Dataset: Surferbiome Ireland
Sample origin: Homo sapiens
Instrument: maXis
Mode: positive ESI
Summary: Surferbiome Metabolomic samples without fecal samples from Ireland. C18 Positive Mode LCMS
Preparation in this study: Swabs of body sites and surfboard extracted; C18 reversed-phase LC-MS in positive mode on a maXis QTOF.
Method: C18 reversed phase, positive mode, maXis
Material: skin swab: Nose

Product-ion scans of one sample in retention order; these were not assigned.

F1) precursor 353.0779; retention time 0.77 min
99.9870 <23>
117.0945 <31>
121.0990 <21>
141.0716 <29>
159.0991 <26>
163.1463 <23>
169.0151 <19>
209.0726 <24>
238.0694 <25>
267.0449 <23>
275.2705 <20>
291.8956 <20>
311.1608 <21>
316.2129 <21>
326.9458 <19>
327.9998 <23>
328.9817 <29>
329.2357 <20>
334.1993 <23>
335.1542 <20>
351.1874 <22>
353.0799 <100>

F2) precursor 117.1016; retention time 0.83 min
75.0271 <16>
88.0745 <23>
92.9573 <18>
99.0015 <14>
100.0744 <17>
117.1022 <100>

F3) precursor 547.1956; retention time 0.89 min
183.0404 <6>
185.8832 <5>
191.0517 <6>
193.0130 <7>
205.0310 <6>
221.0260 <5>
229.1616 <6>
233.0797 <21>
235.0823 <5>
271.2157 <7>
274.1042 <5>
289.0565 <5>
294.1618 <6>
337.1053 <100>
337.1446 <11>
338.1087 <8>
339.1081 <9>
365.1708 <5>
442.0631 <6>
453.1403 <6>
526.9763 <6>
527.5057 <5>

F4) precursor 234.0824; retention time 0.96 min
83.0480 <20>
108.9490 <19>
118.0861 <18>
119.0883 <23>
137.0608 <22>
145.0707 <19>
155.8016 <18>
159.1015 <19>
163.0091 <12>
165.0637 <22>
183.1048 <22>
191.1561 <16>
193.0102 <17>
199.0999 <32>
199.1280 <13>
203.0008 <20>
209.0639 <12>
216.1591 <19>
217.0338 <12>
217.1103 <16>
227.9564 <15>
234.0842 <100>

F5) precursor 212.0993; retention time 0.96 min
89.0567 <4>
95.0474 <4>
96.0413 <4>
96.0880 <3>
105.0337 <43>
106.0360 <10>
123.0426 <4>
125.0589 <9>
129.0524 <4>
138.8562 <4>
143.9905 <4>
149.0311 <4>
149.0598 <100>
150.0622 <18>
150.0935 <4>
151.0179 <4>
151.0692 <3>
153.0507 <5>
165.0510 <4>
169.1235 <7>
183.0994 <4>
191.0434 <4>

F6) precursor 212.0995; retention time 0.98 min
84.8968 <4>
96.8690 <3>
99.0492 <6>
105.0340 <36>
106.0381 <6>
110.1119 <4>
111.9447 <4>
119.0839 <3>
125.0568 <3>
133.0894 <3>
138.0960 <4>
141.9512 <3>
147.1129 <4>
149.0595 <100>
150.0628 <16>
151.0301 <4>
154.0770 <4>
175.1364 <4>
186.9579 <3>
195.0676 <3>
195.1240 <9>
212.0973 <5>

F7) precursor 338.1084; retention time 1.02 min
89.0567 <14>
132.1075 <21>
169.0511 <23>
176.1252 <16>
181.0876 <22>
182.9703 <14>
183.1057 <33>
187.0720 <22>
233.0961 <21>
258.1129 <20>
266.9537 <24>
273.0716 <15>
278.1868 <20>
283.0284 <22>
298.0816 <24>
319.2776 <18>
319.6578 <21>
321.2413 <16>
323.1538 <15>
323.2432 <14>
336.1752 <20>
338.1075 <100>

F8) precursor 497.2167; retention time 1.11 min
118.1206 <18>
153.0572 <23>
177.0120 <23>
185.0809 <18>
186.0783 <22>
192.1247 <17>
233.0749 <16>
261.1081 <46>
265.1089 <17>
266.1554 <22>
267.1519 <16>
289.1205 <22>
296.1013 <16>
297.1352 <17>
300.9198 <24>
311.1255 <19>
336.8134 <16>
337.1074 <100>
339.0968 <16>
365.1315 <18>
365.1591 <20>
403.1739 <22>

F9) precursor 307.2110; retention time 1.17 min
97.0628 <47>
121.0158 <50>
129.0546 <61>
133.0872 <53>
137.0072 <100>
141.0574 <38>
141.0928 <62>
146.1189 <38>
156.9973 <42>
183.0955 <51>
195.0564 <42>
219.0238 <44>
222.0555 <40>
239.1071 <43>
239.1501 <58>
247.0625 <41>
253.0695 <44>
271.1665 <47>
287.0591 <40>
289.2761 <54>
305.2039 <39>
307.2119 <51>

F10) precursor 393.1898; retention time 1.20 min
151.0765 <16>
164.8849 <18>
165.0509 <22>
169.1028 <18>
183.1035 <34>
194.9675 <15>
198.0690 <20>
199.0914 <19>
229.9474 <14>
233.0794 <100>
234.0884 <32>
234.2629 <15>
249.0097 <15>
261.1109 <32>
267.1161 <17>
276.1812 <14>
297.0460 <18>
299.0124 <13>
324.0943 <17>
363.1259 <15>
371.1931 <15>
391.3083 <17>

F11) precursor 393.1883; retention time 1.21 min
92.9994 <13>
115.9999 <17>
149.0278 <17>
167.0385 <15>
181.0795 <14>
183.0953 <17>
192.9742 <13>
197.0771 <12>
205.0791 <16>
209.0896 <13>
211.0545 <18>
233.0794 <100>
234.0847 <16>
235.0028 <13>
237.0091 <15>
239.0824 <13>
243.0668 <18>
261.1095 <16>
285.0921 <12>
355.1510 <15>
359.1819 <16>
364.0317 <15>

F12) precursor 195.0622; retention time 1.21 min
98.0464 <18>
98.0602 <38>
110.0660 <61>
133.0847 <56>
135.0804 <60>
136.0641 <14>
137.0584 <44>
141.0856 <49>
167.0273 <67>
167.0694 <29>
176.9730 <38>
195.0646 <100>

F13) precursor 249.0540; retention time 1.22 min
102.0527 <64>
103.0532 <96>
107.0703 <92>
114.0904 <80>
115.0428 <64>
115.0897 <100>
117.0987 <66>
133.0711 <99>
135.0458 <63>
152.9391 <57>
156.9773 <69>
185.0763 <60>
203.0092 <64>
205.0137 <100>
209.0436 <94>
213.1111 <68>
215.1317 <74>
219.1090 <69>
222.0732 <72>
225.9438 <77>
230.1403 <66>
247.2468 <71>

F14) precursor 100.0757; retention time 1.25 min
94.0838 <39>
97.0276 <17>
100.0776 <100>

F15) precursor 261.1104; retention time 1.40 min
91.9557 <10>
109.0279 <10>
109.0673 <11>
113.0622 <11>
143.0665 <9>
147.0816 <9>
156.1119 <10>
157.1618 <13>
165.0867 <12>
167.1131 <10>
180.0165 <9>
189.0332 <14>
196.9153 <11>
207.1493 <10>
210.0998 <11>
225.1379 <10>
225.1707 <9>
237.0827 <9>
238.1398 <10>
243.1538 <15>
244.1280 <9>
261.1120 <100>

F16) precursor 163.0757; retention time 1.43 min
81.0654 <41>
105.0349 <96>
106.0328 <30>
122.0634 <23>
123.0382 <24>
130.0569 <39>
130.8607 <35>
131.0495 <29>
133.0620 <21>
134.9835 <20>
136.0758 <23>
137.0142 <23>
138.9851 <25>
143.9882 <24>
148.9608 <29>
153.0498 <32>
163.0770 <100>

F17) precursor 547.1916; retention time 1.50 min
110.1223 <6>
111.1175 <7>
205.1019 <6>
233.0800 <37>
233.1111 <7>
234.1198 <9>
244.1558 <7>
253.0061 <7>
264.9825 <7>
271.0550 <6>
303.0440 <6>
305.0474 <6>
315.0824 <6>
328.8495 <7>
335.2463 <6>
337.1051 <100>
338.1068 <29>
342.8042 <6>
363.1863 <6>
385.1121 <8>
385.1472 <6>
509.0646 <6>

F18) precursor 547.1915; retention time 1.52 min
115.9592 <10>
177.0734 <9>
183.1719 <9>
199.0621 <8>
225.1109 <8>
233.0750 <20>
233.1081 <8>
234.0833 <10>
235.0789 <11>
241.0565 <7>
289.1000 <9>
319.1390 <8>
337.0612 <10>
337.1038 <100>
338.1001 <45>
338.1753 <8>
339.1093 <22>
448.1183 <12>
455.1604 <13>
513.1631 <8>
514.0867 <10>
527.9799 <11>

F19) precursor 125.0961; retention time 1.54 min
97.0675 <46>
102.9706 <38>
107.0828 <60>
125.0981 <100>

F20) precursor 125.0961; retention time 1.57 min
84.9684 <48>
96.0959 <58>
97.0618 <45>
107.0870 <100>
108.0402 <44>
108.0959 <16>
125.0921 <92>

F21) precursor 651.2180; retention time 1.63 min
163.0650 <8>
164.0641 <10>
180.9754 <6>
290.9793 <6>
305.1241 <6>
311.1958 <6>
312.1223 <6>
313.0853 <7>
317.1326 <6>
325.0041 <7>
326.1267 <6>
334.9556 <8>
337.1065 <100>
338.1021 <19>
339.1130 <10>
350.0860 <6>
365.1251 <6>
431.1230 <6>
475.1207 <6>
495.0532 <10>
554.0184 <7>
617.1645 <6>

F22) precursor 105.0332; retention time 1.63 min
104.0668 <14>
104.1013 <21>
105.0333 <100>
105.0683 <24>

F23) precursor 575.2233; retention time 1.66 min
169.0485 <15>
183.0980 <12>
248.0790 <11>
258.7520 <12>
259.0814 <12>
261.1118 <27>
265.1154 <14>
271.0817 <13>
289.0968 <11>
294.9496 <12>
325.0792 <15>
326.0799 <11>
337.1089 <78>
338.1063 <16>
339.1119 <13>
348.3473 <11>
365.1351 <100>
368.2233 <14>
385.1474 <12>
413.2585 <11>
458.2150 <11>
500.1077 <13>

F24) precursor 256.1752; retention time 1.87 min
105.0334 <32>
109.0632 <15>
111.0652 <20>
113.9623 <17>
116.9633 <16>
118.1033 <15>
121.1055 <16>
133.0849 <34>
135.0898 <16>
137.0584 <15>
141.0951 <14>
163.0741 <96>
164.0790 <42>
173.0679 <18>
175.2084 <15>
196.9907 <18>
213.0723 <15>
219.0650 <18>
221.1075 <18>
221.2003 <16>
223.1440 <17>
239.1483 <100>

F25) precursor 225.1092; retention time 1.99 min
93.0665 <16>
95.0503 <15>
95.0833 <14>
102.1191 <14>
109.1025 <26>
127.0772 <14>
127.1243 <15>
135.0759 <14>
153.0916 <17>
167.0617 <13>
173.1280 <13>
177.0921 <14>
181.0956 <16>
181.1144 <15>
183.1010 <15>
191.1148 <18>
206.0911 <14>
206.1186 <14>
207.0739 <17>
209.1543 <14>
215.0587 <15>
225.1105 <100>

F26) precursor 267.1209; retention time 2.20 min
137.0581 <21>
137.1236 <20>
143.0666 <19>
146.0949 <21>
152.0432 <18>
161.0911 <30>
163.1006 <23>
173.1307 <19>
179.1163 <20>
184.7764 <24>
185.0906 <19>
188.1203 <18>
202.9584 <19>
204.1467 <20>
209.1139 <23>
222.9956 <21>
227.0929 <21>
239.1348 <18>
250.1224 <21>
250.1593 <20>
251.1640 <20>
267.1213 <100>

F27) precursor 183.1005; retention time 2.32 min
91.0524 <34>
95.0522 <41>
97.0647 <60>
99.0430 <35>
112.9522 <36>
113.9622 <43>
121.1054 <32>
123.0448 <37>
125.0570 <67>
139.0530 <39>
147.0791 <38>
153.0540 <100>
154.0609 <49>
155.0729 <37>
160.0733 <32>
162.0030 <35>
165.0925 <74>
166.0970 <31>
167.1066 <46>
170.0518 <39>
180.0185 <33>
183.0976 <98>

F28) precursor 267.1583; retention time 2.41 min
95.0833 <29>
121.0999 <44>
139.1070 <32>
141.0645 <31>
145.0803 <35>
149.0756 <33>
163.1158 <31>
171.0888 <33>
175.0427 <31>
189.1332 <54>
191.1066 <39>
193.0843 <33>
199.0944 <32>
203.0830 <30>
209.1199 <30>
214.0426 <33>
215.1666 <32>
221.1223 <32>
232.0897 <35>
246.1761 <35>
249.1097 <73>
267.1565 <100>

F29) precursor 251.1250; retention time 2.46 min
95.0521 <24>
97.0294 <21>
99.0449 <25>
99.1141 <20>
123.0791 <21>
141.0879 <23>
165.0839 <20>
178.0719 <27>
191.0706 <21>
211.0919 <20>
215.0671 <23>
215.1269 <37>
216.0857 <22>
220.0669 <26>
233.0685 <30>
233.1026 <20>
233.1383 <21>
234.9081 <24>
235.0906 <20>
235.1264 <47>
236.1009 <21>
251.1253 <100>

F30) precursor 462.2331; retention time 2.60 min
91.0516 <12>
133.0487 <17>
149.0583 <16>
153.1232 <11>
157.0597 <16>
191.1053 <17>
193.0889 <12>
203.0777 <14>
221.0914 <11>
231.1549 <11>
233.0756 <18>
245.1126 <30>
247.1316 <23>
251.0861 <14>
251.1278 <21>
253.1465 <11>
263.1255 <12>
265.1451 <100>
266.1501 <11>
281.0822 <12>
348.1286 <12>
362.1343 <11>

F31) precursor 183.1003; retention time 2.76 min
85.0637 <13>
87.0422 <16>
93.0321 <12>
93.0672 <19>
95.0503 <11>
96.0478 <11>
99.0430 <11>
101.1052 <12>
121.1005 <11>
123.0471 <16>
125.0581 <16>
138.1007 <11>
142.9786 <13>
143.0618 <12>
150.9023 <12>
155.0733 <12>
160.0508 <13>
165.0887 <12>
165.1244 <12>
165.1563 <11>
173.0601 <12>
183.1009 <100>

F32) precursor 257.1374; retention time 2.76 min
89.0586 <49>
93.0321 <47>
95.0479 <99>
99.0418 <53>
101.0597 <53>
105.0343 <100>
111.0763 <47>
125.0596 <53>
139.0742 <49>
158.1127 <50>
160.0608 <47>
163.0745 <47>
163.1119 <74>
178.1359 <55>
183.1017 <46>
199.1034 <47>
203.1453 <47>
204.0927 <51>
221.1147 <57>
233.1265 <49>
239.1577 <51>
257.1386 <69>

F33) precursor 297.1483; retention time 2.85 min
107.0957 <39>
111.0839 <36>
113.0346 <47>
120.0598 <35>
124.0728 <68>
135.0781 <38>
171.0990 <35>
177.1136 <35>
183.1007 <41>
193.1214 <57>
199.0898 <38>
209.1204 <64>
220.1135 <35>
221.0975 <44>
237.0927 <95>
243.1331 <39>
260.1286 <54>
265.1411 <84>
279.1368 <100>
280.1453 <38>
281.1366 <52>
281.1745 <53>

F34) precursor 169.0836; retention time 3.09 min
97.1039 <29>
100.0386 <17>
109.0986 <35>
113.9665 <23>
125.0617 <23>
125.1084 <24>
141.0502 <50>
144.9773 <34>
145.0180 <33>
151.0154 <27>
151.0447 <31>
151.0691 <17>
151.1081 <31>
151.1840 <7>
152.1044 <29>
154.0448 <28>
164.0080 <24>
164.0436 <22>
169.0865 <100>

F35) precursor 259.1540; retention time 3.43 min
95.0943 <36>
96.0881 <34>
96.8789 <46>
97.0619 <62>
111.0443 <39>
121.0399 <36>
121.1059 <35>
125.0952 <38>
139.1117 <41>
147.1168 <36>
161.0961 <36>
178.1598 <38>
185.0494 <38>
187.1347 <42>
207.1375 <59>
220.0990 <34>
225.1485 <100>
226.1518 <35>
232.0836 <53>
241.1348 <82>
242.1445 <35>
243.1608 <70>

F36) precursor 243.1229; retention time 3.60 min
101.0572 <44>
119.0861 <83>
127.0769 <71>
129.1066 <46>
133.1005 <99>
144.0907 <44>
146.9948 <41>
147.0902 <50>
165.0918 <54>
179.1048 <87>
183.0994 <42>
183.1317 <68>
191.1423 <42>
197.1350 <43>
207.1339 <64>
208.1527 <41>
209.1537 <69>
221.0998 <45>
225.1155 <100>
230.0741 <46>
230.1405 <44>
243.1263 <91>

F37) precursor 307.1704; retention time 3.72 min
99.0410 <33>
101.0692 <35>
107.0670 <35>
109.0984 <34>
132.0549 <34>
133.0657 <40>
133.1101 <37>
137.0065 <33>
155.1349 <33>
159.0853 <37>
163.1134 <33>
167.0592 <32>
171.0783 <52>
172.0182 <36>
189.1293 <55>
199.1111 <49>
225.1140 <36>
234.2143 <34>
249.1065 <65>
263.1673 <33>
291.1952 <52>
307.1674 <100>

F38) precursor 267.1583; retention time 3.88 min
97.0277 <21>
111.0841 <19>
111.1051 <18>
112.0799 <18>
122.1008 <20>
129.0705 <17>
133.0987 <18>
147.0817 <18>
147.1203 <31>
149.1073 <19>
153.0524 <18>
161.0785 <17>
165.0894 <17>
209.1168 <22>
211.1039 <22>
231.1389 <21>
236.1105 <19>
238.1062 <20>
249.1118 <18>
249.1335 <18>
249.1968 <18>
267.1556 <100>

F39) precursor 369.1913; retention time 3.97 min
99.0454 <13>
105.0299 <19>
113.0940 <14>
121.0982 <13>
131.1110 <13>
132.1043 <18>
139.0907 <13>
141.0897 <77>
149.0610 <25>
150.0602 <15>
185.1140 <28>
187.1049 <22>
201.1304 <13>
211.0983 <13>
213.1576 <29>
215.1784 <13>
307.3367 <13>
349.1985 <18>
353.1977 <17>
353.2373 <15>
367.2098 <100>
367.2503 <23>

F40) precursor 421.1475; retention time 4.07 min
109.0649 <22>
121.0662 <8>
155.0830 <9>
157.0859 <9>
189.1114 <8>
193.1263 <9>
219.9605 <8>
229.1475 <14>
258.0971 <8>
261.1177 <9>
261.1969 <8>
269.1760 <13>
295.2285 <12>
331.0670 <9>
351.2500 <13>
367.2399 <10>
369.2626 <9>
385.2637 <9>
401.2208 <9>
402.2501 <10>
419.2347 <20>
421.1469 <100>

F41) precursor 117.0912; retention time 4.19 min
100.0744 <100>
117.0933 <92>

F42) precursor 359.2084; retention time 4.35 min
93.0685 <12>
99.0407 <12>
105.0326 <18>
110.1036 <14>
125.0947 <14>
152.1217 <11>
155.1034 <31>
163.0757 <100>
171.1007 <16>
174.0710 <12>
175.0716 <11>
181.1358 <12>
183.1009 <20>
217.1438 <15>
255.1705 <11>
270.1528 <12>
303.2335 <13>
307.1936 <11>
323.1905 <14>
341.2025 <12>
351.2288 <11>
357.2514 <19>

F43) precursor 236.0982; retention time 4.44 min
83.0823 <40>
91.0562 <36>
101.0551 <34>
114.9703 <30>
121.0978 <27>
125.0929 <34>
128.9033 <36>
135.0874 <33>
139.1092 <27>
160.0079 <43>
173.0939 <24>
180.0644 <27>
181.1223 <22>
189.1111 <23>
189.1658 <31>
191.0378 <31>
201.1470 <23>
209.0465 <25>
219.1767 <25>
227.0627 <56>
229.0800 <16>
236.1006 <100>

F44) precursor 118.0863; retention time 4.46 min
81.8908 <22>
118.0870 <100>

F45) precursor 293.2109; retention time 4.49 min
77.0011 <55>
91.0562 <50>
93.0694 <55>
100.0883 <52>
107.0484 <60>
111.0442 <57>
113.0973 <60>
117.0664 <100>
120.0729 <53>
125.0951 <67>
129.0658 <60>
137.0956 <56>
155.1075 <60>
157.1118 <62>
157.9976 <56>
175.1096 <52>
197.1049 <67>
201.1526 <59>
207.1396 <51>
222.0880 <53>
247.2030 <53>
277.1003 <53>

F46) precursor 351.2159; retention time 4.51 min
105.0366 <36>
105.0647 <37>
112.0814 <31>
115.0726 <33>
133.0995 <45>
148.0764 <31>
150.0617 <33>
159.1215 <31>
195.0812 <34>
205.1019 <34>
231.1272 <52>
244.1310 <33>
257.1651 <43>
262.1169 <36>
275.2009 <33>
291.1501 <36>
293.1757 <36>
311.1359 <35>
326.1587 <36>
332.1416 <32>
335.2245 <33>
349.1993 <100>

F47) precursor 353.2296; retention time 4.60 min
99.0845 <18>
143.1062 <22>
149.0552 <20>
153.0940 <16>
155.1125 <19>
163.0725 <16>
179.0996 <16>
203.0404 <24>
209.1075 <17>
213.1632 <17>
231.1970 <18>
261.1653 <18>
283.2424 <17>
299.2427 <17>
300.1650 <19>
308.1558 <17>
317.2492 <18>
319.2615 <16>
337.2439 <18>
351.2252 <38>
351.2881 <17>
353.2316 <100>

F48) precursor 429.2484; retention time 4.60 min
125.0945 <43>
133.1044 <42>
183.1322 <44>
195.0989 <39>
207.1408 <35>
213.1124 <34>
217.1267 <41>
217.1557 <34>
221.1546 <41>
277.1401 <35>
291.2011 <43>
295.2308 <55>
375.2128 <35>
375.2471 <42>
377.2734 <57>
393.2965 <33>
395.2772 <74>
411.2420 <61>
413.2248 <51>
427.2331 <47>
427.2775 <42>
429.2519 <100>

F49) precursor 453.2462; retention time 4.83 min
97.1039 <6>
125.1129 <6>
181.1197 <11>
208.1422 <9>
210.1257 <6>
222.1148 <6>
225.1841 <10>
227.1647 <6>
253.1359 <7>
259.1582 <6>
265.1380 <6>
277.1781 <9>
329.1417 <6>
413.2706 <6>
416.2289 <7>
419.2931 <12>
433.2964 <6>
434.2974 <6>
437.2734 <6>
437.3152 <7>
451.2641 <28>
453.2457 <100>

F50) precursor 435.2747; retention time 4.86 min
99.0865 <18>
115.0769 <17>
125.0938 <20>
139.0538 <17>
141.0927 <18>
157.0993 <16>
178.0641 <16>
179.1054 <16>
191.0679 <17>
196.9849 <16>
206.1186 <16>
227.1333 <30>
234.1715 <16>
245.1416 <19>
279.2320 <28>
284.1831 <16>
297.1453 <16>
397.2325 <18>
401.2839 <17>
417.3015 <20>
433.2607 <43>
435.2693 <100>

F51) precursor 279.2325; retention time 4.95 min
91.0581 <41>
95.0845 <39>
97.1079 <25>
111.0463 <26>
121.1099 <30>
137.1306 <24>
147.0864 <26>
155.1447 <39>
159.1230 <47>
163.0845 <24>
175.1469 <38>
191.0845 <34>
195.0619 <26>
199.0326 <24>
213.7721 <26>
218.1157 <24>
237.1714 <31>
243.1723 <24>
261.0915 <24>
261.2227 <28>
263.1286 <25>
279.2349 <100>

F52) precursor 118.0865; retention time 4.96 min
117.9543 <8>
118.0018 <6>
118.0868 <100>
118.1141 <5>

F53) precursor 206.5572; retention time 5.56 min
95.0852 <14>
103.0754 <20>
105.0327 <100>
106.0369 <21>
117.0944 <28>
122.0897 <21>
125.0440 <23>
160.9901 <28>
161.9929 <20>
165.1147 <13>
165.9920 <20>
178.9934 <18>
180.0005 <20>
185.0087 <11>
189.1112 <13>
189.1604 <19>
191.0873 <14>
194.9675 <19>
195.0473 <72>
195.1202 <23>
197.0122 <75>
204.0556 <8>

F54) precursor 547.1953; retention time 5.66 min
133.1056 <5>
174.0946 <5>
184.0367 <5>
184.0988 <5>
189.1120 <8>
227.1293 <6>
231.1229 <5>
233.0800 <16>
235.1767 <6>
287.1670 <7>
337.1061 <100>
337.2379 <6>
338.1076 <17>
339.1073 <5>
373.2797 <5>
509.3478 <6>
513.3249 <7>
527.3230 <5>
530.4270 <6>
544.3607 <5>
545.3073 <9>
545.3326 <9>

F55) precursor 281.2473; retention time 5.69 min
83.0824 <68>
95.0846 <100>
97.0648 <66>
97.1020 <55>
98.1055 <60>
99.0489 <75>
105.0322 <62>
123.0801 <65>
123.1198 <59>
137.0938 <69>
155.1419 <55>
165.1224 <58>
167.1357 <63>
179.1721 <57>
195.1175 <68>
206.2109 <56>
223.2301 <59>
245.2174 <76>
245.2359 <91>
247.3094 <57>
253.2498 <58>
263.2399 <90>

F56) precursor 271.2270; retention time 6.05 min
86.0639 <14>
95.0844 <22>
97.0998 <13>
109.1035 <14>
111.1156 <14>
113.0972 <24>
136.1189 <13>
141.1329 <24>
151.1082 <17>
158.0551 <16>
165.1275 <14>
165.1658 <17>
169.1571 <15>
171.1615 <15>
195.1035 <15>
208.2139 <16>
217.1944 <21>
219.8895 <14>
225.2297 <21>
252.2511 <14>
253.2023 <14>
271.2290 <100>

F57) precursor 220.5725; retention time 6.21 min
80.0288 <8>
99.0806 <19>
105.0339 <100>
106.0410 <14>
135.0435 <7>
160.9960 <41>
162.0992 <21>
163.0749 <77>
179.0050 <17>
180.0031 <18>
187.1209 <17>
191.0571 <24>
197.0103 <21>
200.9836 <16>
201.0596 <17>
209.0235 <18>
209.0627 <21>
210.0623 <19>
214.9799 <10>
215.0303 <43>
215.1082 <17>
218.0684 <32>

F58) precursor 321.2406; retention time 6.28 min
97.1022 <6>
103.0211 <5>
107.0959 <5>
111.1146 <6>
133.0965 <5>
137.0981 <5>
139.1477 <5>
149.1332 <5>
152.0948 <5>
157.0947 <5>
157.1289 <5>
177.9901 <6>
179.1447 <5>
184.1339 <5>
189.1661 <5>
245.2254 <8>
263.2329 <8>
281.2472 <14>
281.2833 <5>
303.2401 <8>
319.2106 <7>
321.2422 <100>

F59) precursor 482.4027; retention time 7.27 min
133.0858 <39>
167.1071 <22>
177.0961 <16>
183.1126 <15>
209.1786 <16>
233.1414 <15>
241.1243 <18>
245.1498 <19>
283.1758 <23>
319.6717 <15>
373.2330 <16>
433.4036 <15>
445.3627 <24>
449.3161 <22>
465.3750 <100>
466.3796 <42>
467.3245 <18>
479.2991 <18>
479.3315 <23>
480.2680 <31>
480.3607 <18>
482.4064 <79>

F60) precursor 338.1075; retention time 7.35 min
97.0687 <8>
97.1000 <11>
103.1219 <10>
107.0855 <8>
111.1134 <9>
120.0686 <9>
125.1318 <11>
137.8275 <11>
160.1438 <13>
161.1390 <9>
223.2004 <9>
231.2455 <9>
265.2708 <11>
282.2932 <10>
291.2301 <12>
303.2726 <10>
319.2493 <10>
320.3086 <9>
322.2861 <11>
324.7961 <8>
336.1753 <9>
338.1075 <100>
